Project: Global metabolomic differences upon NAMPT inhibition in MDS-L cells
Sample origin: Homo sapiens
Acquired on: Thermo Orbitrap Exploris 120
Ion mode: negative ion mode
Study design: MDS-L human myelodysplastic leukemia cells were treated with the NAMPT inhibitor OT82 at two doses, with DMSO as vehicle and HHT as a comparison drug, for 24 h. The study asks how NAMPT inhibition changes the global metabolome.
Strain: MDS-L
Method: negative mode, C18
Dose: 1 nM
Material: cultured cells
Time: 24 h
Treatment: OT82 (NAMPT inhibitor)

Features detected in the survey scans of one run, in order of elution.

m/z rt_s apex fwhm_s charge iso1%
298.932 233 6.7e4 17 - -
174.947 233 1.5e5 6 - -
273.883 233 7.9e4 29 - -
132.900 233 7.7e4 9 - -
196.904 233 5.5e4 10 - -
356.846 233 4.5e4 20 - -
364.961 233 3.9e4 9 - -
342.895 233 3.7e4 9 - -
173.009 233 3.3e4 14 - -
177.903 233 2.9e4 7 - -
78.959 234 3.1e5 8 - -
299.259 234 4.3e4 5 - -
340.872 234 2.9e4 14 - -
192.911 234 2.2e5 19 - -
336.887 234 8.0e4 14 - -
137.892 234 5.3e4 12 - -
176.936 234 9.1e4 16 - -
339.003 234 5.8e4 12 - -
258.913 234 3.2e4 24 - -
213.186 234 4.8e4 6 - -
118.927 235 2.0e5 10 - -
198.918 235 7.0e4 15 - -
456.846 235 4.6e4 11 - -
216.919 235 4.5e4 19 - -
316.854 235 9.1e4 16 - -
176.895 235 6.2e4 7 - -
336.878 235 3.0e4 14 - -
99.007 235 1.2e5 1 - -
88.988 235 8.2e4 18 - -
314.905 235 6.9e4 11 - -
161.914 235 3.7e4 18 - -
318.891 235 3.6e4 23 - -
205.160 235 2.7e4 12 - -
238.901 236 3.1e4 14 - -
416.779 236 3.1e4 15 - -
350.861 236 3.9e4 12 - -
316.844 236 3.4e4 16 - -
66.018 236 2.8e4 11 - -
194.947 236 8.1e4 15 - -
358.869 236 3.9e4 12 - -
260.892 236 3.5e4 13 - -
174.947 236 1.5e5 9 - -
270.889 236 2.7e4 11 - -
197.895 237 6.8e4 16 - -
274.872 237 6.0e4 11 - -
476.805 237 2.7e4 7 - -
200.955 238 4.9e4 25 - -
436.813 238 3.9e4 14 - -
118.952 238 3.4e4 16 - -
317.890 238 2.8e4 16 - -
154.928 238 5.4e4 17 - -
236.887 238 1.1e5 21 - -
161.100 238 6.5e4 15 - -
292.837 238 1.1e5 11 - -
176.895 238 5.5e4 3 - -
372.809 238 4.3e4 10 1 31
214.859 239 1.4e5 15 - -
96.960 239 2.2e5 18 - -
318.802 239 6.7e4 19 - -
76.970 239 4.3e4 22 - -
296.820 239 1.1e5 14 - -
217.854 239 3.1e5 15 - -
316.890 239 9.3e4 22 - -
274.887 239 3.8e4 16 - -
338.836 240 4.9e4 15 - -
191.020 240 4.2e4 16 - -
256.846 240 1.5e5 24 - -
316.779 240 4.8e4 11 - -
295.831 241 2.4e5 13 - -
82.954 241 3.2e4 14 - -
296.829 241 6.8e4 11 - -
505.989 241 3.0e4 6 - -
297.820 241 2.7e4 11 - -
136.962 242 3.5e4 24 - -
83.025 242 2.1e5 7 - -
218.852 242 6.9e4 15 - -
109.041 242 5.9e4 3 - -
438.761 242 2.8e4 18 - -
74.025 243 1.3e5 16 - -
315.894 243 3.0e4 17 - -
238.913 244 2.7e4 15 - -
257.846 245 3.8e4 22 - -
95.980 245 2.9e4 17 - -
174.947 245 1.1e5 9 - -
98.025 246 1.3e5 16 - -
204.967 246 3.0e4 23 - -
78.959 247 2.0e5 15 - -
201.906 247 3.7e4 22 - -
272.820 248 4.4e4 16 - -
154.928 248 3.6e4 4 - -
162.893 249 1.4e5 4 - -
124.040 249 5.5e4 15 - -
98.025 249 1.5e5 4 - -
121.030 249 8.4e4 7 1 17
95.025 249 9.7e4 38 - -
154.928 250 2.7e4 3 - -
118.927 251 1.4e5 7 - -
109.041 251 8.6e4 6 - -
162.893 253 1.4e5 3 - -
121.030 253 7.3e4 1 - -
364.961 253 3.5e4 13 - -
268.942 253 2.7e4 16 - -
368.977 254 4.2e4 7 - -
116.972 254 1.2e5 29 - -
109.041 254 9.7e4 6 - -
223.020 254 3.5e4 9 - -
458.910 254 2.8e4 5 - -
162.893 254 1.3e5 2 - -
392.938 254 3.4e4 7 - -
176.984 255 7.0e4 14 - -
182.989 255 4.7e4 10 - -
434.949 255 3.4e4 7 - -
124.002 255 3.3e4 8 - -
310.935 255 4.8e4 6 - -
386.943 255 3.0e4 7 - -
314.969 255 2.8e4 6 - -
376.907 255 2.8e4 7 - -
286.916 255 2.7e4 8 - -
112.986 256 9.2e4 40 - -
106.041 257 1.7e5 20 - -
109.041 258 9.1e4 1 - -
74.025 259 1.6e5 15 - -
127.040 259 3.4e4 6 - -
121.030 260 7.8e4 7 - -
124.040 260 6.7e4 10 - -
124.040 261 7.8e4 5 - -
94.030 261 3.6e4 9 - -
121.030 262 7.5e4 2 - -
109.041 262 1.0e5 5 - -
86.025 263 8.9e4 16 - -
78.959 263 1.2e5 6 - -
94.030 263 3.3e4 3 - -
121.030 266 8.4e4 4 - -
127.040 266 3.4e4 9 - -
160.893 267 1.3e5 11 - -
121.030 268 8.6e4 4 - -
109.041 268 8.7e4 2 - -
124.040 268 7.1e4 4 - -
75.009 269 1.3e5 14 - -
97.041 270 1.0e5 23 - -
127.040 270 3.5e4 1 - -
132.924 270 7.7e4 13 - -
109.041 271 9.0e4 3 - -
95.025 271 7.8e4 5 - -
127.040 271 3.2e4 1 - -
143.035 271 2.8e4 6 - -
127.040 272 3.6e4 6 - -
121.030 272 8.4e4 4 - -
124.040 272 7.2e4 3 - -
132.923 273 8.5e4 2 - -
109.041 274 9.4e4 4 - -
97.041 275 9.8e4 5 - -
78.959 276 8.3e4 22 - -
86.025 276 1.1e5 15 - -
87.009 276 8.6e4 12 - -
160.893 276 1.2e5 4 - -
124.040 276 7.4e4 5 - -
143.035 277 2.8e4 9 - -
97.041 277 1.0e5 2 - -
75.009 277 1.7e5 9 - -
109.041 277 8.9e4 5 - -
125.036 277 3.3e4 42 - -
97.041 278 1.1e5 2 - -
121.030 278 9.5e4 5 - -
132.923 279 8.7e4 3 - -
124.040 281 7.8e4 2 - -
97.041 281 1.0e5 4 - -
121.030 282 9.7e4 4 - -
94.030 283 3.4e4 25 - -
87.009 283 8.5e4 10 - -
109.041 283 7.8e4 2 - -
86.025 283 1.3e5 6 - -
113.036 284 7.3e4 30 - -
109.041 285 7.7e4 1 - -
121.030 285 1.0e5 4 - -
103.004 285 6.7e4 18 - -
124.040 286 7.9e4 8 - -
156.895 287 1.0e5 24 - -
118.016 287 3.2e4 4 - -
97.041 287 1.2e5 8 - -
109.041 288 8.7e4 2 - -
127.040 288 3.5e4 15 - -
143.035 289 2.9e4 12 - -
121.030 290 9.4e4 3 - -
109.041 290 9.2e4 5 - -
103.004 290 8.2e4 10 - -
162.056 290 3.1e4 12 - -
121.030 291 8.3e4 2 - -
118.016 291 2.8e4 6 - -
124.040 292 8.1e4 8 - -
121.030 292 9.2e4 1 - -
86.025 293 1.3e5 8 - -
97.041 293 1.1e5 6 - -
127.040 293 3.4e4 2 - -
121.030 295 9.5e4 4 - -
109.041 295 7.2e4 1 - -
94.030 296 3.6e4 8 - -
118.016 296 3.4e4 2 - -
127.040 296 3.5e4 4 - -
124.040 298 7.3e4 1 - -
97.041 298 1.0e5 2 - -
109.041 298 7.9e4 4 - -
124.040 298 6.9e4 1 - -
